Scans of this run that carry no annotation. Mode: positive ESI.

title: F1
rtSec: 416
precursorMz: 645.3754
mz: [341.303, 188.094, 560.329, 342.304, 152.073, 206.102, 220.037, 294.076, 122.064, 170.082, 542.333, 343.308, 561.335, 140.073, 189.092, 543.323, 590.346, 608.355]
rel: [100, 58, 29, 25, 18, 17, 15, 12, 11, 11, 8, 7, 7, 6, 5, 5, 4, 4]

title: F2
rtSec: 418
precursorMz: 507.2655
mz: [184.074, 195.004, 104.112, 125.003, 313.275, 176.996, 337.274, 86.102, 155.009, 492.345, 433.233, 98.993, 123.121, 339.281, 314.272, 95.093, 135.123, 45.068]
rel: [100, 26, 23, 19, 18, 12, 8, 6, 6, 6, 5, 5, 5, 5, 4, 4, 4, 3]

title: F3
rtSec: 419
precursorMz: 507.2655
mz: [184.075, 195.005, 313.273, 176.993, 337.278, 104.112, 433.223, 263.232, 97.068, 269.038, 139.106, 387.285, 125.007, 415.220, 196.004, 181.164, 209.085, 314.278]
rel: [100, 34, 17, 16, 14, 13, 10, 5, 5, 5, 5, 5, 5, 4, 4, 4, 4, 4]

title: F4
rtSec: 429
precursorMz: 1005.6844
mz: [524.367, 184.073, 526.287, 525.374, 482.321, 527.292, 341.305, 504.306, 522.358, 523.356, 483.329, 526.361, 342.300, 506.303, 421.265, 528.296, 464.319, 522.294]
rel: [100, 83, 44, 23, 23, 19, 13, 12, 11, 10, 7, 5, 4, 3, 3, 3, 3, 2]

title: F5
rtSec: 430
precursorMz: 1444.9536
mz: [482.321, 483.327, 963.640, 964.652, 484.325, 504.305, 965.616, 546.363]
rel: [100, 27, 20, 12, 5, 4, 3, 3]

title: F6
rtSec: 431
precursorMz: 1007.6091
mz: [526.286, 524.372, 184.072, 525.372, 527.287, 482.320, 341.299, 483.321, 522.347, 504.298, 526.376, 528.288, 546.348, 506.359, 464.314, 135.006, 504.263, 505.297]
rel: [100, 81, 40, 34, 28, 26, 21, 17, 13, 13, 12, 8, 7, 6, 5, 5, 5, 5]

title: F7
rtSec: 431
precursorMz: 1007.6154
mz: [524.368, 526.285, 482.320, 184.075, 341.300, 527.294, 525.371, 526.386, 464.320, 483.322, 546.351, 523.343, 171.112, 342.331, 525.431, 522.352, 484.334, 342.270]
rel: [100, 61, 53, 44, 21, 20, 19, 15, 14, 9, 9, 7, 6, 6, 6, 6, 6, 6]

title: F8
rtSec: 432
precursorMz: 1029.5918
mz: [546.351, 547.357, 524.363, 104.111, 504.303, 487.281, 548.281, 184.068, 548.361, 342.314, 525.374, 482.321, 208.005, 1029.593, 344.997, 893.489, 549.371, 237.110]
rel: [100, 41, 24, 14, 9, 8, 4, 3, 3, 3, 3, 3, 3, 3, 3, 3, 2, 2]

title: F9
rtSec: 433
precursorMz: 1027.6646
mz: [546.352, 547.354, 524.372, 487.279, 525.379, 104.113, 548.341, 504.302, 488.282]
rel: [100, 29, 19, 7, 6, 5, 4, 3, 2]

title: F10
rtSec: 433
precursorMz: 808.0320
mz: [546.349, 547.354, 104.112, 487.276, 548.354, 184.075, 524.373]
rel: [100, 27, 11, 8, 5, 5, 4]

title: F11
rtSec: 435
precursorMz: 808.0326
mz: [546.349, 547.353, 104.111, 184.072, 487.273, 548.355, 524.363, 488.276]
rel: [100, 35, 21, 11, 10, 4, 3, 2]

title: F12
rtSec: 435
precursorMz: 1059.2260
mz: [546.351, 524.370, 547.351, 1047.728, 525.374, 104.111, 526.372, 482.336, 1018.778, 596.363, 782.547, 370.368]
rel: [100, 71, 42, 23, 17, 6, 6, 5, 5, 5, 4, 4]

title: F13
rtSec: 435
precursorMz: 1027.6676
mz: [546.354, 547.353, 104.112, 524.368, 548.360, 487.277, 548.295, 504.295, 184.068, 525.372, 548.241, 790.314]
rel: [100, 34, 30, 18, 9, 5, 4, 4, 4, 3, 3, 2]

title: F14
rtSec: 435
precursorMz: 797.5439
mz: [546.352, 524.370, 547.349, 104.112, 525.370, 526.376, 487.280, 184.076, 548.363, 658.359, 547.408, 546.268, 506.365, 520.287, 482.322, 504.306, 627.467, 283.153]
rel: [100, 84, 41, 25, 24, 12, 12, 11, 10, 7, 7, 6, 5, 5, 5, 4, 4, 4]

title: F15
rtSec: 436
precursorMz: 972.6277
mz: [524.365, 546.353, 525.387, 104.112, 184.074, 547.355, 526.380, 341.309, 487.286, 548.377, 508.297, 277.962]
rel: [100, 32, 28, 20, 16, 7, 7, 6, 6, 5, 4, 4]

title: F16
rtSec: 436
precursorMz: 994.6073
mz: [546.351, 547.356, 487.284, 104.108, 524.366, 548.358, 549.287, 548.284, 488.311, 104.094, 546.237, 475.228]
rel: [100, 49, 16, 15, 11, 9, 6, 6, 4, 4, 4, 4]

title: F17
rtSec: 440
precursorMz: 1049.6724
mz: [524.367, 525.369, 526.312, 546.347, 104.113, 341.300, 508.298, 527.313, 526.372, 260.049, 421.275, 487.278, 506.350, 572.393, 465.224, 343.301, 524.297, 263.093]
rel: [100, 29, 25, 16, 12, 10, 9, 7, 6, 5, 5, 4, 4, 4, 3, 3, 3, 3]

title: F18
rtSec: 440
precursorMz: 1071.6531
mz: [546.350, 548.303, 547.351, 104.113, 550.381, 548.361, 524.367, 204.091, 267.123, 549.283, 644.280, 504.307, 159.082, 623.329, 452.281, 655.498, 769.585]
rel: [100, 30, 26, 12, 8, 8, 7, 6, 6, 6, 5, 5, 5, 5, 5, 5, 5]

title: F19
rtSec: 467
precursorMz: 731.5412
mz: [377.264, 184.074, 378.266, 425.214, 379.274, 376.320, 185.078, 377.320, 327.132, 135.005, 375.249, 377.209, 107.010, 381.234, 125.002, 309.164, 426.283]
rel: [100, 96, 26, 16, 5, 5, 5, 4, 4, 3, 3, 3, 2, 2, 2, 2, 2]

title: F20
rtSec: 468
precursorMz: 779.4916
mz: [401.264, 184.074, 402.269, 425.209, 146.985, 403.275, 125.001, 723.514, 577.520, 378.269, 721.484, 370.254, 399.255, 464.265]
rel: [100, 47, 26, 17, 5, 4, 4, 3, 3, 3, 2, 2, 2, 2]

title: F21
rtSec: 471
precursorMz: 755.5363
mz: [184.074, 401.263, 377.263, 402.262, 86.100, 378.271, 403.272, 140.070, 348.280, 103.079, 425.222, 420.328, 322.147, 372.906, 176.063, 231.101, 361.300, 181.083]
rel: [100, 76, 29, 22, 9, 8, 4, 3, 3, 3, 3, 3, 3, 3, 3, 3, 3, 3]

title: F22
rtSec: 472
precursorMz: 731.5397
mz: [377.264, 184.074, 378.265, 379.274]
rel: [100, 33, 26, 2]

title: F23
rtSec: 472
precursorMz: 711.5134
mz: [357.237, 358.238, 377.264, 359.244, 357.163, 184.083, 381.242, 381.186, 401.259, 331.203, 354.123]
rel: [100, 20, 11, 5, 4, 3, 3, 3, 2, 2, 2]

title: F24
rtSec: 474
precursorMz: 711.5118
mz: [357.236, 358.240, 377.264, 317.212, 108.097, 184.890, 333.236, 382.237, 296.903, 529.297, 357.180, 327.113, 349.193, 181.083, 184.065, 347.183, 423.231]
rel: [100, 18, 14, 10, 8, 8, 8, 8, 7, 6, 6, 6, 6, 5, 5, 5, 5]

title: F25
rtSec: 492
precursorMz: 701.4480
mz: [373.209, 374.212, 184.074, 375.214]
rel: [100, 27, 14, 5]

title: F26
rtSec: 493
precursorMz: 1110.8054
mz: [782.564, 783.565, 784.578, 781.563, 780.559, 781.613, 723.480, 785.571, 756.541, 271.091, 724.473, 353.270, 483.200, 782.422, 349.235]
rel: [100, 47, 32, 16, 14, 14, 13, 11, 7, 6, 6, 5, 5, 5, 5]

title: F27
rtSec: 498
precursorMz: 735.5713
mz: [184.074, 379.280, 185.076, 349.212, 380.284, 377.275]
rel: [100, 37, 11, 10, 8, 2]

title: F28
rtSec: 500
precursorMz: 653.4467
mz: [349.211, 350.212, 214.143, 373.209, 215.150, 113.068, 297.289, 193.089, 279.185, 220.164, 267.086, 177.095, 199.093, 269.213, 135.045, 181.051, 304.224]
rel: [100, 22, 19, 7, 6, 5, 5, 5, 5, 4, 4, 4, 4, 4, 4, 4, 4]

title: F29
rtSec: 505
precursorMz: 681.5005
mz: [325.211, 375.227, 349.205, 184.072, 326.211, 353.268, 379.283, 376.233, 378.288, 221.113, 181.085, 327.209, 168.069, 678.400, 263.110, 180.076, 156.085, 125.003]
rel: [100, 24, 24, 22, 22, 21, 18, 15, 9, 8, 7, 6, 5, 5, 5, 5, 5, 5]

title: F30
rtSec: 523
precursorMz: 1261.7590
mz: [366.138, 204.089, 367.143, 368.148, 186.077, 366.078]
rel: [100, 17, 10, 7, 2, 2]

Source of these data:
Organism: Mus musculus
Instrument: maXis 4G
Study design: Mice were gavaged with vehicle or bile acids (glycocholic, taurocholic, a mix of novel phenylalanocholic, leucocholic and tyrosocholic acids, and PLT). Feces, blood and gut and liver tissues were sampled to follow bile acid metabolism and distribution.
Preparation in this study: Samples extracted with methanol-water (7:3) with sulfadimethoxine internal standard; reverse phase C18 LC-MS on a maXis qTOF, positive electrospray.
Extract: methanol-water (7:3)
Material: jejunum
Treatment: taurocholic acid gavage
Project: Bile acids gavage experiment
